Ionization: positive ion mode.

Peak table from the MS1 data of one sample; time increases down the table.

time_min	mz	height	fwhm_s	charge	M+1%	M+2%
0.30	323.091	4.5e3	2	-	-	-
0.30	256.954	3.2e3	2	-	-	-
0.31	82.012	1.5e4	2	-	-	-
0.31	235.166	9.6e3	2	-	-	-
0.31	146.027	9.2e3	2	-	-	-
0.31	224.989	5.3e3	1	-	-	-
0.31	341.104	3.7e3	2	-	-	-
0.31	73.530	3.7e3	2	-	-	-
0.31	223.987	1.8e4	1	-	-	-
0.31	299.041	1.5e4	1	-	-	-
0.31	342.100	6.2e3	2	-	-	-
0.31	258.143	5.0e3	1	-	-	-
0.31	86.094	3.9e3	1	-	-	-
0.32	129.100	1.8e4	1	-	-	-
0.32	347.138	1.1e4	1	-	-	-
0.32	157.077	9.6e3	1	-	-	-
0.32	421.134	1.8e4	1	-	-	-
0.32	405.157	1.5e4	1	-	-	-
0.32	321.031	1.2e4	1	-	-	-
0.32	218.148	7.0e3	3	-	-	-
0.32	170.093	6.1e3	3	-	-	-
0.33	445.128	1.9e4	1	-	-	-
0.33	404.995	1.8e4	1	-	-	-
0.33	389.019	1.8e4	2	-	-	-
0.33	495.141	1.7e4	2	-	-	-
0.33	461.102	1.6e4	1	-	-	-
0.33	863.268	1.4e4	1	-	-	-
0.33	663.230	1.3e4	1	-	-	-
0.33	641.074	1.3e4	1	-	-	-
0.33	571.238	1.3e4	2	-	-	-
0.33	555.260	1.2e4	2	-	-	-
0.33	437.113	1.1e4	1	-	-	-
0.33	420.971	1.1e4	2	-	-	-
0.33	521.073	1.1e4	1	-	-	-
0.33	177.060	9.6e3	1	-	-	-
0.33	337.009	7.2e3	1	-	-	-
0.33	524.997	6.3e3	2	-	-	-
0.33	462.865	1.9e4	1	-	-	-
0.33	360.998	1.8e4	1	-	-	-
0.33	158.962	1.4e4	1	-	-	-
0.33	630.955	1.4e4	1	-	-	-
0.33	387.171	1.3e4	2	-	-	-
0.33	336.015	9.9e3	1	-	-	-
0.33	571.930	8.3e3	1	-	-	-
0.33	193.033	7.7e3	1	-	-	-
0.33	704.139	7.3e3	1	-	-	-
0.33	320.869	5.8e3	1	-	-	-
0.33	412.106	5.8e3	2	-	-	-
0.33	587.208	5.1e3	1	-	-	-
0.34	218.012	1.2e4	2	-	-	-
0.34	180.071	7.9e3	2	-	-	-
0.34	491.888	7.5e3	1	-	-	-
0.34	401.079	5.3e3	1	-	-	-
0.34	374.050	3.6e3	2	-	-	-
0.34	188.175	3.0e3	3	-	-	-
0.34	164.928	1.9e4	2	-	-	-
0.34	212.850	1.5e4	1	-	-	-
0.34	196.048	1.4e4	1	-	-	-
0.34	203.928	4.7e3	2	-	-	-
0.35	447.858	3.7e3	1	-	-	-
0.35	185.958	1.9e4	2	-	-	-
0.35	425.879	1.8e4	2	-	-	-
0.35	289.943	1.6e4	2	-	-	-
0.35	157.106	1.6e4	1	-	-	-
0.35	436.945	1.3e4	2	-	-	-
0.35	572.879	1.1e4	2	-	-	-
0.35	409.905	1.1e4	2	-	-	-
0.35	441.850	1.0e4	2	-	-	-
0.35	588.855	9.6e3	2	-	-	-
0.35	561.809	6.4e3	2	-	-	-
0.35	708.812	6.0e3	1	-	-	-
0.35	735.851	5.9e3	1	-	-	-
0.35	112.085	5.3e3	2	-	-	-
0.35	151.046	5.2e3	2	-	-	-
0.35	855.807	5.0e3	1	-	-	-
0.35	263.012	4.7e3	1	-	-	-
0.35	364.905	4.5e3	1	-	-	-
0.35	124.084	4.5e3	2	-	-	-
0.35	604.831	4.4e3	2	-	-	-
0.35	140.067	3.5e3	1	-	-	-
0.35	206.055	3.2e3	2	-	-	-
0.35	457.824	3.0e3	2	-	-	-
0.36	348.931	1.8e4	2	-	-	-
0.36	463.980	1.5e4	1	-	-	-
0.36	468.892	1.2e4	2	-	-	-
0.36	420.017	1.2e4	1	-	-	-
0.36	241.029	1.0e4	1	-	-	-
0.36	93.043	8.1e3	2	-	-	-
0.36	545.838	7.3e3	2	-	-	-
0.36	334.954	5.5e3	2	-	-	-
0.36	350.928	4.6e3	1	-	-	-
0.36	83.059	3.7e3	3	-	-	-
0.36	577.785	3.1e3	2	-	-	-
0.36	311.021	1.4e4	2	-	-	-
0.36	409.001	1.3e4	1	-	-	-
0.36	291.130	1.2e4	1	-	-	-
0.36	126.019	9.8e3	2	-	-	-
0.36	115.084	9.5e3	2	-	-	-
0.36	414.000	7.1e3	1	-	-	-
0.36	258.107	7.0e3	2	-	-	-
